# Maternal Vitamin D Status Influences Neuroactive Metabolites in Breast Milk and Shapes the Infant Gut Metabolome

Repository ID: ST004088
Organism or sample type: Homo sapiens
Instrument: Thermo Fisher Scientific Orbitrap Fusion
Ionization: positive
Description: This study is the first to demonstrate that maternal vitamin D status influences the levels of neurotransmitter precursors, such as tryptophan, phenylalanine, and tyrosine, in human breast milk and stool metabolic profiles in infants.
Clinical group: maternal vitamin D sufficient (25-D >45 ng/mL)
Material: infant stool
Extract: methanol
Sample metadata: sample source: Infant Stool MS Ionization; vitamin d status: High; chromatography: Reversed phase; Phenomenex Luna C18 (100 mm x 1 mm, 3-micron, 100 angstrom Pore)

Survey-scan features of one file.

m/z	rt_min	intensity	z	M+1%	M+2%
127.979	2.16	3.7e4	-	-	-
321.014	2.16	3.6e4	-	-	-
113.071	2.16	3.2e4	-	-	-
125.986	2.16	2.8e4	-	-	-
181.071	2.16	2.5e4	-	-	-
189.073	2.16	2.4e4	-	-	-
235.998	2.16	2.3e4	-	-	-
249.045	2.16	2.3e4	-	-	-
278.008	2.16	1.9e4	-	-	-
276.016	2.16	1.9e4	-	-	-
218.102	2.17	1.2e5	-	-	-
128.951	2.17	7.6e4	-	-	-
117.102	2.17	7.0e4	-	-	-
424.142	2.17	6.2e4	-	-	-
104.053	2.17	6.2e4	-	-	-
151.035	2.17	5.9e4	-	-	-
371.148	2.17	4.4e4	-	-	-
106.086	2.17	4.4e4	-	-	-
163.977	2.17	3.7e4	-	-	-
123.040	2.17	3.6e4	-	-	-
114.972	2.17	3.5e4	-	-	-
279.988	2.17	3.3e4	-	-	-
237.006	2.17	2.8e4	-	-	-
159.063	2.17	2.5e4	-	-	-
321.227	2.17	2.5e4	-	-	-
126.972	2.17	2.1e4	-	-	-
199.977	2.17	2.1e4	-	-	-
414.357	2.17	2.1e4	-	-	-
409.271	2.17	2.0e4	-	-	-
202.988	2.17	1.9e4	-	-	-
173.545	2.17	1.8e4	-	-	-
139.988	2.18	4.3e4	-	-	-
371.297	2.18	3.8e4	-	-	-
158.003	2.18	3.8e4	-	-	-
154.990	2.18	3.7e4	-	-	-
169.977	2.18	2.2e4	-	-	-
446.383	2.18	2.2e4	-	-	-
389.345	2.18	2.2e4	-	-	-
142.967	2.18	2.1e4	-	-	-
104.107	2.18	2.1e4	-	-	-
371.336	2.18	2.5e4	-	-	-
371.328	2.23	6.2e4	-	-	-
191.077	2.23	3.9e4	-	-	-
174.051	2.24	2.0e4	-	-	-
295.096	2.24	1.1e5	1	12	-
131.045	2.26	3.1e4	-	-	-
249.108	2.26	2.6e4	-	-	-
371.300	2.28	5.2e4	1	26	-
120.102	2.29	3.2e4	-	-	-
219.098	2.30	2.9e4	-	-	-
166.072	2.31	8.9e4	1	7	-
146.961	2.31	2.4e4	-	-	-
408.147	2.31	1.8e4	-	-	-
398.129	2.34	2.7e4	-	-	-
371.300	2.35	6.0e4	-	-	-
351.114	2.38	6.7e4	-	-	-
184.049	2.41	2.4e4	-	-	-
260.022	2.41	2.0e4	-	-	-
371.300	2.42	5.6e4	-	-	-
515.181	2.42	1.9e4	-	-	-
177.956	2.45	2.1e4	-	-	-
149.961	2.46	2.9e4	-	-	-
266.083	2.47	3.9e4	-	-	-
547.131	2.47	3.0e4	-	-	-
546.123	2.47	2.2e4	-	-	-
217.987	2.48	4.5e4	-	-	-
332.095	2.48	2.1e4	-	-	-
292.103	2.52	1.2e5	1	13	-
255.065	2.52	4.7e4	-	-	-
371.300	2.53	6.0e4	1	28	-
201.984	2.60	5.7e4	-	-	-
314.085	2.62	4.9e4	-	-	-
254.972	2.65	4.3e4	-	-	-
203.032	2.66	1.9e4	-	-	-
371.329	2.72	6.8e4	-	-	-
371.301	2.74	6.1e4	-	-	-
369.352	2.75	4.2e4	-	-	-
166.053	2.76	3.3e4	-	-	-
275.135	2.79	4.4e4	-	-	-
188.061	2.81	2.2e4	-	-	-
371.329	2.82	6.9e4	-	-	-
202.180	2.83	3.4e4	-	-	-
133.061	2.86	3.4e4	-	-	-
104.053	2.87	5.5e4	-	-	-
203.107	2.88	2.4e4	-	-	-
520.366	2.88	2.3e4	-	-	-
371.301	2.89	5.7e4	-	-	-
115.050	2.89	2.1e4	-	-	-
151.062	2.90	5.2e4	-	-	-
293.123	2.91	5.8e4	-	-	-
297.279	2.91	4.7e4	1	27	-
152.054	2.91	4.3e4	-	-	-
173.056	2.91	2.0e4	-	-	-
174.076	2.92	9.6e4	-	-	-
217.118	2.92	6.9e4	-	-	-
371.101	2.92	6.9e4	-	-	-
547.131	2.92	5.5e4	1	23	53
118.943	2.92	5.5e4	-	-	-
231.098	2.92	5.3e4	-	-	-
161.096	2.92	4.5e4	-	-	-
546.123	2.92	3.9e4	-	-	-
379.251	2.92	2.8e4	-	-	-
355.070	2.92	2.8e4	-	-	-
515.182	2.92	2.1e4	-	-	-
198.112	2.92	1.8e4	-	-	-
371.329	2.93	8.6e4	-	-	-
351.114	2.93	6.1e4	-	-	-
445.120	2.93	5.9e4	-	-	-
403.342	2.93	5.0e4	1	21	-
405.321	2.93	4.7e4	1	29	-
371.333	2.93	4.6e4	-	-	-
430.888	2.93	4.5e4	-	-	-
131.045	2.93	3.0e4	-	-	-
267.001	2.93	2.8e4	-	-	-
179.107	2.93	2.5e4	-	-	-
221.154	2.93	2.0e4	-	-	-
142.575	2.93	2.0e4	-	-	-
361.241	2.93	2.0e4	-	-	-
170.063	2.93	2.0e4	-	-	-
157.086	2.93	1.9e4	-	-	-
283.159	2.93	1.0e5	1	18	-
327.148	2.93	6.6e4	1	14	-
190.082	2.93	4.9e4	-	-	-
277.180	2.93	4.5e4	1	21	-
345.159	2.93	4.4e4	-	-	-
247.129	2.93	4.1e4	-	-	-
286.969	2.93	3.0e4	-	-	-
259.092	2.93	2.7e4	-	-	-
142.083	2.93	2.4e4	-	-	-
387.310	2.93	2.3e4	-	-	-
184.049	2.93	2.1e4	-	-	-
173.083	2.93	2.1e4	-	-	-
195.102	2.93	2.0e4	-	-	-
508.399	2.93	2.0e4	-	-	-
245.077	2.95	3.8e4	-	-	-
190.107	2.95	3.7e4	-	-	-
256.111	2.95	3.3e4	-	-	-
160.054	2.95	9.1e4	-	-	-
159.149	2.95	8.5e4	1	10	-
224.098	2.95	8.3e4	1	15	-
153.041	2.95	7.0e4	-	-	-
125.006	2.95	3.9e4	-	-	-
128.549	2.95	2.3e4	-	-	-
301.149	2.95	2.1e4	-	-	-
300.157	2.96	6.7e4	-	-	-
128.053	2.96	6.3e4	-	-	-
151.078	2.96	3.7e4	-	-	-
371.296	2.96	2.3e4	-	-	-
128.082	2.96	2.2e4	-	-	-
212.959	2.96	2.1e4	-	-	-
167.037	2.97	9.6e4	-	-	-
268.085	2.98	1.1e5	-	-	-
172.097	2.98	7.9e4	-	-	-
283.042	2.98	4.9e4	-	-	-
165.076	2.98	3.1e4	-	-	-
172.060	2.98	3.1e4	-	-	-
211.069	2.98	2.3e4	-	-	-
258.095	2.98	2.1e4	-	-	-
263.993	2.99	6.2e4	-	-	-
266.083	2.99	6.2e4	2	26	-
351.126	2.99	4.5e4	-	-	-
178.107	2.99	3.5e4	-	-	-
182.102	2.99	2.7e4	-	-	-
367.091	2.99	2.1e4	-	-	-
387.059	2.99	2.0e4	-	-	-
333.104	3.01	3.4e4	-	-	-
308.019	3.01	2.8e4	-	-	-
315.093	3.01	2.5e4	-	-	-
288.192	3.01	2.2e4	-	-	-
177.087	3.03	2.6e4	-	-	-
371.300	3.04	4.2e4	-	-	-
241.155	3.05	2.5e4	-	-	-
185.031	3.05	2.5e4	-	-	-
371.299	3.06	5.2e4	1	32	-
192.033	3.08	5.8e4	-	-	-
367.032	3.08	3.5e4	-	-	-
366.024	3.09	3.8e4	-	-	-
371.300	3.11	4.8e4	-	-	-
138.043	3.11	4.0e4	-	-	-
243.990	3.11	3.0e4	-	-	-
131.034	3.13	5.5e4	-	-	-
349.993	3.13	3.5e4	-	-	-
351.001	3.13	2.1e4	-	-	-
171.026	3.13	2.0e4	-	-	-
273.084	3.14	6.1e4	-	-	-
134.045	3.14	2.0e4	-	-	-
248.969	3.15	3.4e4	-	-	-
247.961	3.16	3.5e4	-	-	-
225.980	3.17	2.2e4	-	-	-
198.076	3.19	2.1e4	-	-	-
268.140	3.21	4.6e4	-	-	-
147.044	3.23	1.2e5	1	11	-
428.141	3.23	1.9e4	-	-	-
119.049	3.24	8.5e4	1	9	-
184.085	3.26	2.2e4	-	-	-
552.389	3.27	4.0e4	-	-	-
219.098	3.27	2.0e4	-	-	-
176.055	3.28	4.1e4	-	-	-
182.076	3.28	2.1e4	-	-	-
275.095	3.29	4.8e4	-	-	-
